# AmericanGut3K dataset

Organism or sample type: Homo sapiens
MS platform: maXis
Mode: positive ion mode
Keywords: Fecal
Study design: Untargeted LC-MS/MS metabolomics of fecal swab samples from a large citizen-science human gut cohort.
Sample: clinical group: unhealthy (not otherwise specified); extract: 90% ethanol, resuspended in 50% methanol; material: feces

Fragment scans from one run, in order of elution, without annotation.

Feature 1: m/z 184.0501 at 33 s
# S (33-100%)
184.0505; 162.0374
# M (8-33%)
141.9603; 97.9692; 151.0293; 159.9752; 142.0376; 119.0676; 166.0818; 133.0342; 120.0751; 145.0184; 138.0391; 133.0196

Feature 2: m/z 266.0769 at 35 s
# S (33-100%)
136.0626
# M (8-33%)
137.0480; 152.0577
# W (0-8%)
218.9979; 237.0052; 119.0354; 222.0522

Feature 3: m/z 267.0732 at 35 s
# S (33-100%)
136.0624; 152.0568; 137.0462
# M (8-33%)
117.0554
# W (0-8%)
153.0413; 113.0234; 119.0359; 153.0641; 138.0527; 222.0616; 222.0291; 150.0528; 137.0068

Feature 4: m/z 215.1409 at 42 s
# S (33-100%)
116.0710; 215.1381
# W (0-8%)
126.0932; 102.9706; 124.8907; 168.0624; 98.0945; 117.0694; 169.0599; 116.0482; 124.0368; 166.0904; 168.0839; 187.1435

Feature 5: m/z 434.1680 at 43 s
# S (33-100%)
153.0417; 269.0937; 117.0508
# M (8-33%)
391.9938; 223.0416; 120.0838; 137.0541; 202.0214; 181.0141; 289.1724; 304.0760; 383.9678; 432.1131; 112.0977

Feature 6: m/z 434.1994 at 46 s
# S (33-100%)
169.0992; 258.2060; 432.2478; 156.0557; 214.0897; 301.9407; 332.9065; 204.1116; 279.0018; 291.1790; 395.0135; 125.1072; 149.0630; 300.0923

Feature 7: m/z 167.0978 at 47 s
# S (33-100%)
120.0811
# M (8-33%)
121.0844
# W (0-8%)
103.0543; 131.0491; 149.0593

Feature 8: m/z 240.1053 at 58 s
# S (33-100%)
103.0398
# M (8-33%)
177.0789; 223.0812; 180.0730; 178.0897; 119.0687; 240.1084; 98.9756; 192.9588; 213.0799; 148.0629; 195.0872
# W (0-8%)
169.0375; 195.1233

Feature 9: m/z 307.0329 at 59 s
# S (33-100%)
279.0419
# M (8-33%)
191.0648; 133.0160; 253.0576; 209.0695
# W (0-8%)
171.0636; 152.0632; 262.0434; 151.0264; 211.0712; 140.1071; 261.0265; 189.0864; 210.0055

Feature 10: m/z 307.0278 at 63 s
# S (33-100%)
279.0423
# M (8-33%)
261.0280; 209.0690; 191.0623; 253.0572; 133.0193; 99.0461; 210.0870; 247.1747; 301.0570; 217.0320; 92.0415; 151.0293
# W (0-8%)
169.0427

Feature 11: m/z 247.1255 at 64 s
# S (33-100%)
245.0669; 201.1255; 132.1022; 212.0906; 229.1173; 113.1096; 183.9358
# M (8-33%)
88.0419; 202.1282; 191.0081; 129.1049; 189.0940; 187.1084; 178.9190

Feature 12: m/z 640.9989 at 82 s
# S (33-100%)
205.0192; 456.0227; 545.8740; 640.9927; 124.0552; 269.9371; 508.1782; 204.0936; 462.2432; 346.1235; 373.9671; 623.0225; 183.0828; 446.4783
